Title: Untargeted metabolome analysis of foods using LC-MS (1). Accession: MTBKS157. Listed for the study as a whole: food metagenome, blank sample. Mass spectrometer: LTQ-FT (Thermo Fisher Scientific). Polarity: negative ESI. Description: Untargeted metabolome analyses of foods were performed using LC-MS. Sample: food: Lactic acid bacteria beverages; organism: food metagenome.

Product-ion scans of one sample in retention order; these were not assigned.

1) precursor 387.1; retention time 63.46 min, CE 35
341.2, 100
369.2, 22
351.2, 13
368.1, 3

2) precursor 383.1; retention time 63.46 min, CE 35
341.2, 100
323.0, 42
365.2, 18
347.2, 10
269.1, 8
293.2, 7
285.4, 5
339.1, 5
288.9, 5
338.4, 5
366.0, 5
337.3, 4
367.2, 4
263.2, 4
323.9, 4
223.2, 3

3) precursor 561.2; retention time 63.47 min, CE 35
515.0, 100
542.5, 72
524.6, 40
486.4, 36
517.2, 35
543.7, 30
255.0, 28
493.1, 24
333.1, 21
525.2, 16
471.7, 16
551.9, 16
465.2, 14
560.9, 10
314.2, 7
316.2, 7
452.4, 5
385.5, 5
489.1, 5
479.1, 5
469.0, 4
431.4, 3

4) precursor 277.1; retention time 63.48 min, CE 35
259.3, 100
258.2, 56
233.2, 29
186.9, 21
217.1, 15
161.0, 14
204.9, 9
100.9, 8
229.3, 8
241.4, 8
245.1, 5
247.0, 5
132.9, 4
169.1, 4
249.4, 4
260.5, 4
227.1, 4
181.9, 4
113.0, 4
172.9, 4
199.0, 4
203.0, 3
142.9, 3
141.1, 3
244.1, 3

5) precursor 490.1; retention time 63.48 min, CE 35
454.2, 100
452.3, 11
443.5, 10
471.7, 7
431.6, 6
444.7, 5
387.9, 5
472.3, 4

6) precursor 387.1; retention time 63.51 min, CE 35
341.2, 100
369.4, 22
368.5, 7
351.3, 6
344.9, 4

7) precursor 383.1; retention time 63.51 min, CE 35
341.2, 100
323.2, 43
337.2, 15
364.9, 8
365.5, 7
347.2, 6
293.1, 6
339.5, 4
178.9, 3

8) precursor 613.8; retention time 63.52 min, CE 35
550.5, 100
567.8, 97
595.2, 95
460.3, 93
578.0, 90
589.6, 78
205.0, 75
439.5, 69
566.8, 67
508.2, 66
311.0, 60
303.0, 59
522.7, 44
596.0, 42
414.0, 42
234.9, 39
529.1, 31
458.2, 29
509.8, 28
546.5, 26
261.3, 26
523.9, 26
357.4, 23
551.4, 22
570.4, 20
585.5, 19
397.1, 15
549.0, 12

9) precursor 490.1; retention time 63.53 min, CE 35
454.2, 100
452.3, 8
471.7, 5
430.3, 4

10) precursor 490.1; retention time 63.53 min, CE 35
456.2, 100
454.1, 21
477.1, 11
445.6, 10
446.5, 10
455.0, 9
474.1, 7
345.1, 5
420.0, 5
447.8, 5
314.3, 3

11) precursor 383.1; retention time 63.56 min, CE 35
341.1, 100
323.2, 20
365.3, 13
337.0, 7
263.1, 6
364.5, 5
347.2, 5
293.2, 3
339.1, 3
220.9, 3

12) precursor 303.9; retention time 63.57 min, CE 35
285.2, 100
267.9, 37
286.3, 26
213.6, 8
287.4, 4
241.1, 3

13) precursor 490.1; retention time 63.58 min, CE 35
454.3, 100
444.1, 7
443.1, 5
453.5, 4
446.0, 4
401.8, 4
394.1, 3

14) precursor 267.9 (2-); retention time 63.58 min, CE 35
178.0, 100
249.3, 40
207.9, 31
237.9, 19
177.4, 19
223.3, 14
189.8, 7
224.2, 6
209.0, 6
182.8, 6
232.0, 5
199.2, 5
123.9, 4
220.0, 4
148.6, 4
250.2, 3
239.3, 3

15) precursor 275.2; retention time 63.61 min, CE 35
257.3, 100

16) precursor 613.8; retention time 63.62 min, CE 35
517.2, 100
569.1, 79
552.3, 63
523.0, 60
578.0, 52
385.0, 46
529.6, 46
493.2, 43
467.2, 41
401.4, 40
383.2, 35
262.9, 35
313.1, 35
413.9, 33
422.1, 31
567.7, 27
525.0, 27
610.2, 24
502.1, 23
489.1, 22
371.1, 21
593.5, 20
556.1, 20
300.3, 18
451.7, 18
341.3, 17
545.9, 16
399.4, 15
590.8, 14
276.8, 13
595.5, 13
476.0, 12
536.4, 12
240.2, 12
582.1, 10
441.3, 7

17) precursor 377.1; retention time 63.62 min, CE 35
341.1, 100
359.4, 18
215.1, 13
331.0, 10
161.1, 10
295.3, 8
358.3, 8
297.2, 6
334.1, 6
287.1, 5
342.0, 5
278.8, 4
178.3, 4
352.8, 3
335.2, 3

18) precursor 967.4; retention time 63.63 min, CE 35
806.2, 100
877.4, 90
936.1, 59
884.8, 44
938.6, 20
855.3, 18
923.8, 18
886.1, 11

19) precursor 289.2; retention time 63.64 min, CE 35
271.3, 100
273.2, 4
202.9, 4

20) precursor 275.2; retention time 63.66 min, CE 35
257.1, 100

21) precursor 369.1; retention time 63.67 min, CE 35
323.2, 100
351.3, 22
325.1, 8
350.7, 6
333.1, 5
341.4, 4
285.5, 4
275.4, 4

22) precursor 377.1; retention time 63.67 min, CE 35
341.3, 100
331.0, 11
161.0, 11
215.0, 11
359.3, 10
333.2, 10
219.4, 8
263.2, 8
297.3, 8
358.5, 7
221.1, 6
153.1, 4
348.9, 3
356.2, 3

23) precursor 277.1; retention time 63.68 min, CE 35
259.2, 100
258.2, 34
233.1, 32
187.1, 23
241.0, 15
216.9, 14
205.3, 13
113.0, 11
249.0, 9
169.1, 9
215.2, 8
247.2, 7
191.0, 6
139.0, 5
115.0, 5
160.9, 5
151.1, 5
127.1, 5
85.0, 4
125.1, 4
257.6, 4
228.9, 4
223.2, 3

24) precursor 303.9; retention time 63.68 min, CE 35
285.2, 100
267.9, 35
286.2, 20
213.8, 5
183.8, 4

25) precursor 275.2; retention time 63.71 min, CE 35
257.2, 100
259.2, 4

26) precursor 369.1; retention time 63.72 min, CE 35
323.2, 100
351.3, 20
350.5, 14
341.2, 11
265.2, 7
279.2, 6
309.2, 5
330.9, 5
325.3, 4
333.3, 4
277.1, 4
241.0, 3
255.1, 3

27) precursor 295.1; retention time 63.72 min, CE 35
161.0, 100
277.1, 91
251.2, 63
249.1, 49
169.1, 40
145.0, 37
130.9, 31
235.1, 30
143.0, 27
279.3, 24
100.9, 22
237.2, 17
112.9, 17
250.2, 14
199.1, 14
186.9, 12
232.8, 12
221.2, 10
259.2, 10
265.2, 10
125.0, 9
167.3, 9
182.4, 9
157.0, 9
137.0, 9
174.7, 8
126.9, 8
260.0, 8
128.8, 8
267.3, 8
225.1, 7
258.0, 7
214.8, 7
217.1, 7
88.9, 7
96.9, 7

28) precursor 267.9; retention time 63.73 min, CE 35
177.9, 100
223.2, 19
208.8, 13
207.9, 13
239.3, 11
249.1, 7
238.1, 6
224.2, 6
250.0, 5
210.0, 5
212.2, 5
232.0, 4
264.8, 4

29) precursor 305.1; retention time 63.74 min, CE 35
287.3, 100
286.2, 76
208.9, 57
261.0, 41
288.2, 31
269.1, 23
245.1, 22
258.9, 18
271.4, 16
140.9, 12
158.9, 12
225.3, 11
257.2, 11
175.0, 10
179.0, 10
112.9, 9
207.1, 9
231.2, 9
127.2, 9
289.3, 8
143.1, 8
295.8, 6
149.1, 6
120.9, 6
101.1, 5
187.2, 5
215.8, 5
155.1, 5
215.1, 5
227.0, 5
217.2, 5
169.1, 5
99.0, 4
160.9, 4
232.1, 4
157.0, 4

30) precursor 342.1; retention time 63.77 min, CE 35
323.3, 100
324.3, 62
325.3, 41
297.4, 41
180.0, 32
179.0, 28
162.0, 25
303.8, 24
227.0, 22
281.2, 21
160.9, 18
199.9, 17
275.1, 16
118.9, 15
120.0, 14
300.3, 14
296.1, 11
279.4, 11
113.0, 9
314.0, 8
277.3, 8
305.8, 7
113.8, 7
143.1, 7
183.4, 7
125.0, 7
215.2, 7
289.8, 6
282.0, 6
283.2, 5
298.5, 5
295.3, 5
226.1, 4
254.2, 4
127.9, 4
204.3, 4

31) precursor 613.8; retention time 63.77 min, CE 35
567.6, 100
595.3, 85
596.0, 55
570.3, 28
588.0, 27
542.4, 26
582.7, 22
596.7, 20
333.2, 19
506.1, 19
517.5, 18
568.3, 17
585.4, 15
495.8, 15
507.6, 14
554.8, 13
516.0, 13
398.3, 13
605.1, 13
363.9, 11
569.0, 10
271.3, 10
613.9, 10
500.1, 8
425.5, 8
533.6, 7
502.2, 6
577.9, 6
545.5, 5
505.5, 5
581.6, 4

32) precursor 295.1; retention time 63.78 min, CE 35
277.2, 100
251.1, 66
160.9, 64
142.9, 48
235.1, 39
132.9, 32
131.0, 28
279.2, 28
118.9, 26
162.6, 24
253.1, 22
175.1, 21
127.0, 21
197.0, 20
217.3, 20
205.0, 19
259.9, 18
249.3, 18
97.0, 18
220.9, 17
265.2, 17
144.9, 14
267.1, 13
202.9, 10
258.1, 10
100.8, 9
209.2, 9
88.9, 8
181.0, 8
165.2, 7
191.2, 6
138.9, 6
108.1, 6
195.2, 6
247.2, 5
193.9, 5

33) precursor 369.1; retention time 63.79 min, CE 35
323.2, 100
351.3, 43
350.3, 16
325.2, 8
333.1, 7
341.4, 7
237.1, 7
335.2, 4
273.2, 3
161.0, 3

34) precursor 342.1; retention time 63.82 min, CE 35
323.3, 100
324.3, 81
180.1, 63
179.1, 47
120.0, 28
162.1, 23
326.3, 20
252.1, 20
278.9, 19
298.9, 19
325.5, 18
100.9, 17
314.0, 17
297.6, 16
114.0, 15
131.0, 15
244.1, 13
161.0, 13
126.1, 12
144.0, 11
119.1, 9
238.0, 9
113.0, 9
185.0, 8
311.6, 8
270.0, 7
221.8, 7
306.0, 7
198.1, 7
232.2, 7
276.3, 6
170.6, 6
107.1, 6
130.0, 5
271.0, 5
269.1, 5

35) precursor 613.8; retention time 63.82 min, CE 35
595.2, 100
569.3, 65
559.4, 43
568.0, 39
494.9, 32
464.7, 31
429.2, 28
525.7, 27
567.1, 25
446.4, 21
271.3, 21
577.5, 19
540.1, 18
553.3, 18
573.1, 14
596.1, 14
580.3, 13
550.2, 13
425.7, 11
541.9, 10
268.9, 10
545.4, 9
203.1, 8
543.1, 7
536.1, 6
498.5, 6
461.4, 6
522.9, 6
524.1, 5
354.1, 4

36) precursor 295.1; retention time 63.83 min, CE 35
277.1, 100
251.2, 52
160.9, 40
235.2, 38
249.1, 36
260.0, 29
112.9, 27
127.1, 25
89.0, 25
139.0, 24
223.3, 23
205.0, 23
252.4, 22
115.1, 21
217.0, 17
265.3, 17
194.0, 16
156.9, 14
220.7, 13
163.0, 13
124.7, 11
180.9, 11
178.8, 10
257.1, 10
230.9, 9
199.1, 9
98.9, 9
130.9, 9
229.0, 9
142.9, 8
169.2, 8
237.2, 8
232.1, 8
212.0, 8
210.3, 8
109.0, 7

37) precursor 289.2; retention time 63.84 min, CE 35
271.2, 100
273.3, 4
253.1, 4

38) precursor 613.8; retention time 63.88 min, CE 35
595.2, 100
577.1, 85
347.3, 44
567.2, 38
295.1, 38
501.4, 37
527.7, 32
586.5, 31
482.1, 31
302.7, 31
593.9, 28
510.3, 26
558.9, 25
596.2, 23
568.0, 23
427.5, 18
351.7, 17
550.8, 15
343.3, 13
426.2, 13
540.1, 12
478.4, 11
268.2, 10
193.5, 10
258.9, 6

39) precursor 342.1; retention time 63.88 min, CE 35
323.2, 100
324.4, 43
179.1, 41
180.0, 26
313.0, 11
112.9, 11
325.2, 11
199.1, 8
143.6, 7
298.3, 7
327.2, 7
270.0, 6
243.3, 6
326.2, 6
321.2, 5
119.1, 5
245.0, 5
141.9, 4
183.3, 4
161.1, 4
305.3, 4
171.0, 4
280.3, 4
282.2, 3
305.9, 3
288.1, 3

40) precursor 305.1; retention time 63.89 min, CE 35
286.3, 100
287.3, 61
209.0, 42
269.1, 16
259.1, 16
288.2, 9
261.1, 8
152.9, 6
267.0, 5
112.9, 5
245.1, 5
217.0, 5
214.7, 5
215.4, 4
117.2, 4
165.1, 4
197.0, 4
143.0, 3
155.1, 3
201.2, 3
275.2, 3
